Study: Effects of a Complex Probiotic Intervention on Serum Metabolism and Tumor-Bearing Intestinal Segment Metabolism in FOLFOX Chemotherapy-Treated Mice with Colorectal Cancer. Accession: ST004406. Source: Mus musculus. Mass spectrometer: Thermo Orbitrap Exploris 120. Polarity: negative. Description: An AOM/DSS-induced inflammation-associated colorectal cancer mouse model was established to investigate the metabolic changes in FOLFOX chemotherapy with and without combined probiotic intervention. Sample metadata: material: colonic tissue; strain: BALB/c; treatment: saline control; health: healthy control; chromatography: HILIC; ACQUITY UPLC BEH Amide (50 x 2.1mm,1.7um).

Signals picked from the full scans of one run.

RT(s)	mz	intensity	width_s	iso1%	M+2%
241	156.926	3.0e5	3	-	-
241	374.813	2.8e5	3	-	-
241	176.933	2.7e5	3	-	-
241	175.936	2.5e5	3	-	-
241	276.847	2.5e5	3	-	-
241	330.891	2.5e5	3	-	-
241	218.944	2.2e5	3	-	-
241	254.864	2.1e5	3	-	-
241	178.950	1.5e5	3	-	-
241	298.980	1.2e6	4	-	-
241	200.944	6.8e5	5	-	-
241	328.990	5.2e5	4	-	-
241	181.985	4.8e5	3	-	-
241	265.973	3.1e5	5	-	-
241	270.924	3.0e5	3	-	-
241	300.996	2.6e5	7	-	-
241	314.856	1.7e5	8	-	-
241	398.999	1.4e5	3	-	-
242	270.938	1.1e6	6	-	-
242	287.952	7.5e5	5	-	-
242	352.044	7.1e5	3	-	-
242	294.992	6.5e5	8	-	-
242	312.854	5.1e5	7	-	-
242	289.948	3.7e5	5	-	-
242	181.937	3.6e5	5	-	-
242	282.947	3.4e5	5	-	-
242	251.958	3.3e5	3	-	-
242	209.975	3.2e5	5	-	-
242	309.855	3.2e5	7	-	-
242	366.926	3.2e5	3	-	-
242	272.882	3.1e5	3	-	-
242	310.853	3.1e5	6	-	-
242	189.051	3.0e5	3	-	-
242	210.910	2.8e5	5	-	-
242	298.921	2.5e5	5	-	-
242	269.942	2.5e5	7	-	-
242	306.856	2.4e5	6	-	-
242	348.915	2.1e5	5	-	-
242	235.008	2.0e5	8	-	-
242	290.945	1.9e5	5	-	-
242	353.028	1.8e5	3	-	-
242	208.937	1.7e5	5	-	-
242	312.986	1.7e5	7	-	-
242	293.996	1.7e5	7	-	-
242	311.855	1.7e5	7	-	-
242	314.945	1.6e5	5	-	-
242	258.001	1.4e5	5	-	-
243	226.995	1.5e6	3	-	-
243	210.972	1.3e6	5	-	-
243	194.905	1.3e6	3	-	-
243	337.033	8.8e5	3	-	-
243	331.043	6.9e5	3	-	-
243	236.987	5.9e5	3	-	-
243	347.037	4.9e5	3	-	-
243	282.974	4.8e5	4	-	-
243	314.964	4.3e5	3	-	-
243	330.995	3.7e5	5	-	-
243	168.006	3.6e5	5	-	-
243	281.014	2.8e5	5	-	-
243	195.905	2.1e5	8	-	-
243	82.954	2.0e5	5	-	-
243	242.936	1.8e5	3	-	-
243	235.991	1.7e5	3	-	-
243	390.979	1.3e5	4	-	-
243	188.962	1.3e5	5	-	-
243	243.986	4.7e5	4	-	-
243	474.989	2.2e5	3	-	-
243	200.980	1.3e5	5	-	-
244	129.019	1.6e6	4	-	-
244	315.011	1.1e6	6	-	-
244	346.054	9.8e5	7	15	-
244	453.006	9.1e5	3	-	-
244	497.064	8.7e5	3	-	-
244	705.079	8.6e5	2	-	-
244	418.035	7.1e5	3	-	-
244	313.003	6.0e5	5	-	-
244	111.008	5.7e5	5	-	-
244	158.993	5.1e5	14	-	-
244	209.030	4.2e5	5	-	-
244	513.038	4.2e5	3	-	-
244	445.035	4.1e5	3	-	-
244	592.102	3.8e5	3	-	-
244	467.032	3.4e5	3	-	-
244	165.040	2.8e5	5	-	-
244	196.894	2.8e5	5	-	-
244	356.994	2.7e5	6	-	-
244	437.030	2.5e5	3	-	-
244	510.038	2.5e5	3	-	-
244	468.980	2.2e5	3	-	-
244	187.024	2.0e5	3	-	-
244	579.068	1.7e5	3	-	-
244	312.006	1.4e5	4	-	-
245	78.959	1.8e6	9	-	-
245	313.991	1.6e6	3	-	-
245	240.975	1.4e6	3	-	-
245	338.987	1.3e6	3	-	-
245	258.985	1.2e6	3	-	-
245	317.027	1.2e6	5	8	-
245	270.930	1.0e6	3	9	-
245	285.001	1.0e6	3	-	-
245	268.915	1.0e6	3	-	-
245	287.016	7.0e5	5	11	-
245	521.066	6.4e5	3	-	-
245	563.076	6.2e5	2	-	-
245	303.011	6.1e5	3	-	-
245	268.973	5.5e5	4	-	-
245	266.957	5.4e5	3	-	-
245	300.011	5.2e5	5	-	-
245	656.109	4.6e5	3	-	-
245	85.029	4.4e5	4	-	-
245	326.004	4.2e5	3	-	-
245	635.097	4.2e5	3	-	-
245	323.987	3.9e5	3	-	-
245	621.081	3.7e5	3	-	-
245	177.003	3.6e5	7	-	-
245	525.037	3.5e5	3	-	-
245	680.120	3.4e5	3	-	-
245	489.039	3.2e5	3	-	-
245	305.027	3.1e5	3	-	-
245	254.990	2.9e5	7	-	-
245	471.029	2.6e5	3	-	-
245	241.011	2.4e5	3	-	-
245	242.990	2.1e5	6	-	-
245	678.091	2.1e5	3	-	-
245	246.967	2.0e5	3	-	-
245	653.108	2.0e5	3	-	-
245	518.067	1.9e5	4	-	-
245	625.025	1.9e5	3	-	-
245	549.036	1.8e5	3	-	-
245	361.017	1.8e5	3	-	-
245	290.098	1.5e5	3	-	-
245	460.084	1.4e5	3	-	-
245	335.037	1.4e5	8	-	-
245	527.054	1.1e6	3	16	-
245	400.970	3.3e5	3	-	-
245	473.045	3.3e5	3	-	-
245	399.009	2.8e5	5	-	-
245	543.027	2.6e5	3	-	-
245	248.983	2.5e5	7	-	-
245	402.985	2.3e5	2	-	-
245	363.032	2.3e5	3	-	-
246	317.098	5.9e5	2	-	-
246	494.056	3.8e5	3	-	-
246	270.001	3.2e5	6	-	-
246	234.001	2.7e5	5	-	-
246	290.954	2.6e5	5	-	-
246	362.985	2.6e5	3	-	-
246	192.988	1.8e5	9	-	-
246	516.037	1.4e5	3	-	-
247	253.009	9.6e5	5	-	-
247	365.000	5.4e5	4	-	-
247	255.983	4.0e5	5	-	-
247	312.905	3.4e5	3	-	-
247	335.011	2.3e5	5	-	-
247	268.982	2.1e5	3	-	-
247	282.983	2.0e5	5	-	-
247	383.035	1.9e5	4	-	-
247	380.975	1.6e5	3	-	-
247	78.960	1.4e5	3	-	-
247	566.121	1.5e6	3	27	10
247	588.103	2.9e5	3	-	-
247	274.990	2.8e5	8	-	-
247	423.006	1.9e5	5	-	-
247	459.030	1.8e5	5	-	-
247	282.557	1.7e5	3	-	-
248	401.024	6.4e5	5	12	-
248	310.993	4.7e5	5	-	-
248	332.974	2.2e5	3	-	-
248	329.003	1.3e5	4	-	-
249	263.988	4.1e5	3	-	-
249	323.028	3.7e5	5	-	-
249	311.014	3.6e5	8	-	-
249	291.082	3.5e5	3	-	-
249	319.006	2.8e5	6	-	-
249	246.986	2.8e5	5	-	-
249	211.000	2.4e5	7	-	-
249	216.957	2.1e5	5	-	-
249	329.029	1.8e5	3	-	-
249	220.983	1.7e5	9	-	-
249	368.998	1.4e5	4	-	-
249	436.001	1.4e5	3	-	-
249	279.962	1.4e5	3	-	-
249	308.977	1.3e5	4	-	-
249	289.067	1.6e6	3	-	-
249	271.056	9.3e5	3	-	-
249	228.975	9.0e5	5	-	-
249	285.001	5.6e5	4	-	-
249	302.027	4.0e5	3	-	-
249	298.069	3.3e5	4	-	-
249	242.990	3.3e5	3	-	-
249	362.049	3.1e5	5	-	-
249	344.002	2.7e5	3	-	-
249	316.006	2.3e5	6	-	-
249	266.006	2.2e5	3	-	-
249	238.905	1.7e5	4	-	-
249	547.119	1.4e5	3	-	-
249	260.040	1.4e5	3	-	-
249	363.983	1.4e5	5	-	-
250	218.030	4.3e5	3	-	-
250	509.095	3.6e5	3	-	-
